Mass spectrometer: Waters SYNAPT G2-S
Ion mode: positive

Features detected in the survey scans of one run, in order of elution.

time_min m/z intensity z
13.60 84.074 2.4e2 -
13.60 603.549 2.2e2 -
13.60 397.274 2.2e2 -
13.63 523.485 4.1e2 -
13.63 327.083 3.7e2 -
13.63 261.131 3.6e2 -
13.63 577.224 3.4e2 -
13.63 263.236 2.5e2 -
13.63 203.099 2.3e2 -
13.66 230.138 4.1e2 -
13.66 94.058 3.7e2 -
13.66 139.117 3.5e2 -
13.70 257.149 4.1e2 -
13.70 377.331 4.0e2 -
13.70 823.355 3.6e2 -
13.70 467.385 3.5e2 -
13.70 284.163 3.2e2 -
13.70 179.106 2.9e2 -
13.70 96.049 2.7e2 -
13.70 180.109 2.7e2 -
13.73 537.502 4.3e2 -
13.73 275.163 3.9e2 -
13.73 241.116 3.6e2 -
13.73 138.081 3.6e2 -
13.73 179.101 3.6e2 -
13.73 159.061 3.2e2 -
13.73 789.639 2.9e2 -
13.73 506.201 2.8e2 -
13.73 96.061 2.6e2 -
13.73 734.569 2.4e2 -
13.79 156.127 3.4e2 -
13.79 469.365 3.4e2 -
13.79 114.085 3.3e2 -
13.79 656.556 3.1e2 -
13.79 396.212 3.0e2 -
13.79 72.930 2.6e2 -
13.79 721.529 2.2e2 -
13.82 731.557 4.2e2 -
13.82 270.145 4.2e2 -
13.82 365.207 3.6e2 -
13.82 719.567 3.2e2 -
13.82 451.184 3.2e2 -
13.82 283.263 2.9e2 -
13.82 733.582 2.8e2 -
13.85 121.057 3.2e2 -
13.85 209.150 3.0e2 -
13.85 273.181 2.2e2 -
13.85 141.006 2.2e2 -
13.89 123.049 3.4e2 -
13.92 575.118 4.4e2 -
13.92 747.581 4.0e2 -
13.92 397.279 3.7e2 -
13.92 402.366 2.9e2 -
13.92 184.996 2.6e2 -
13.92 185.077 2.6e2 -
13.92 377.171 2.3e2 -
13.92 751.505 2.1e2 -
13.98 257.149 4.1e2 -
13.98 126.060 3.6e2 -
13.98 176.113 3.6e2 -
13.98 268.130 3.5e2 -
13.98 137.959 3.4e2 -
13.98 212.089 3.0e2 -
13.98 272.161 2.8e2 -
13.98 661.486 2.7e2 -
13.98 141.097 2.0e2 -
14.01 798.655 4.2e2 -
14.01 840.338 2.8e2 -
14.01 147.073 2.6e2 -
14.01 137.065 2.4e2 -
14.01 703.489 2.1e2 -
14.01 453.366 1.7e2 -
14.04 751.602 3.6e2 2
14.04 256.129 3.5e2 -
14.04 427.313 3.5e2 -
14.04 675.539 3.0e2 -
14.04 254.114 2.8e2 -
14.04 620.533 2.8e2 -
14.04 522.611 2.7e2 -
14.04 174.098 2.7e2 -
14.08 284.238 4.3e2 -
14.08 635.515 4.2e2 -
14.08 220.116 3.7e2 -
14.08 166.112 3.7e2 -
14.08 380.229 3.4e2 -
14.08 133.070 3.4e2 -
14.08 430.397 2.2e2 -
14.08 153.071 2.1e2 -
14.11 173.077 4.1e2 -
14.11 435.208 3.4e2 -
14.11 312.328 3.3e2 -
14.11 327.081 2.7e2 -
14.14 677.502 4.1e2 -
14.14 846.688 3.7e2 -
14.14 208.116 2.8e2 -
14.14 717.531 2.7e2 -
14.14 381.185 2.5e2 -
14.14 174.144 2.2e2 -
14.14 99.048 2.1e2 -
14.14 138.989 2.0e2 -
14.20 152.088 3.6e2 -
14.20 228.121 3.6e2 -
14.20 166.103 3.4e2 -
14.20 138.060 3.4e2 -
14.20 191.088 2.9e2 -
14.20 281.100 2.7e2 -
14.20 698.622 2.7e2 -
14.20 249.180 2.4e2 -
14.20 561.248 2.2e2 -
14.20 484.269 2.1e2 -
14.23 693.553 4.3e2 -
14.23 723.084 3.7e2 -
14.23 731.552 3.6e2 -
14.23 139.081 3.3e2 -
14.23 787.620 3.0e2 -
14.23 141.005 2.0e2 -
14.26 775.617 4.3e2 -
14.26 451.186 4.0e2 -
14.26 216.833 3.9e2 -
14.26 262.180 3.8e2 -
14.26 218.153 3.3e2 -
14.26 283.170 2.1e2 -
14.26 577.228 1.8e2 -
14.30 745.569 4.3e2 -
14.30 483.379 4.0e2 -
14.30 949.783 3.9e2 -
14.30 552.526 3.0e2 -
14.30 607.380 2.8e2 -
14.30 326.380 2.3e2 -
14.30 523.208 2.2e2 -
14.30 679.430 1.9e2 -
14.32 637.987 3.9e2 2
14.32 232.809 3.7e2 -
14.32 327.203 3.2e2 -
14.32 200.859 3.0e2 -
14.35 164.096 3.3e2 -
14.35 694.060 3.2e2 -
14.35 704.582 2.5e2 -
14.35 351.107 2.3e2 -
14.35 758.252 1.7e2 -
14.37 575.124 3.7e2 -
14.37 214.250 3.6e2 -
14.37 262.177 3.4e2 -
14.37 194.113 3.3e2 -
14.37 469.365 3.2e2 -
14.37 600.463 2.8e2 -
14.37 354.288 2.8e2 -
14.37 122.090 2.5e2 -
14.37 675.537 2.5e2 -
14.37 150.085 2.1e2 -
14.37 611.204 2.1e2 -
14.37 732.555 1.7e2 -
14.42 789.631 4.1e2 -
14.42 127.080 3.0e2 -
14.42 227.100 2.8e2 -
14.42 705.499 2.7e2 -
14.42 471.298 2.7e2 -
14.42 677.464 2.1e2 -
14.42 259.166 2.0e2 -
14.44 841.323 3.9e2 -
14.44 627.238 3.0e2 -
14.44 610.204 3.0e2 -
14.44 485.314 2.6e2 -
14.44 132.050 2.5e2 -
14.44 121.057 2.3e2 -
14.44 689.499 2.2e2 -
14.44 577.220 2.1e2 -
14.44 268.849 1.9e2 -
14.46 90.970 4.4e2 -
14.46 506.201 4.2e2 -
14.46 158.959 4.0e2 -
14.46 441.302 3.8e2 -
14.46 250.174 3.6e2 -
14.46 158.091 2.8e2 -
14.46 462.872 2.8e2 -
14.46 664.526 2.6e2 -
14.46 112.089 2.3e2 -
14.46 110.077 2.2e2 -
14.46 156.126 1.9e2 -
14.48 394.880 4.2e2 -
14.48 707.527 3.4e2 -
14.48 226.949 3.1e2 -
14.48 378.905 3.0e2 -
14.48 193.124 2.3e2 -
14.48 479.287 2.1e2 -
14.48 414.277 2.1e2 -
14.50 229.138 3.6e2 -
14.50 753.611 3.3e2 -
14.50 176.113 2.5e2 -
14.50 121.033 1.8e2 -
14.50 156.037 1.8e2 -
14.53 218.149 2.5e2 -
14.56 145.948 4.1e2 -
14.56 168.108 2.4e2 -
14.58 79.989 3.7e2 -
14.58 503.218 3.5e2 -
14.58 82.006 3.5e2 -
14.58 139.117 2.7e2 -
14.58 145.976 2.1e2 -
14.63 246.862 4.1e2 -
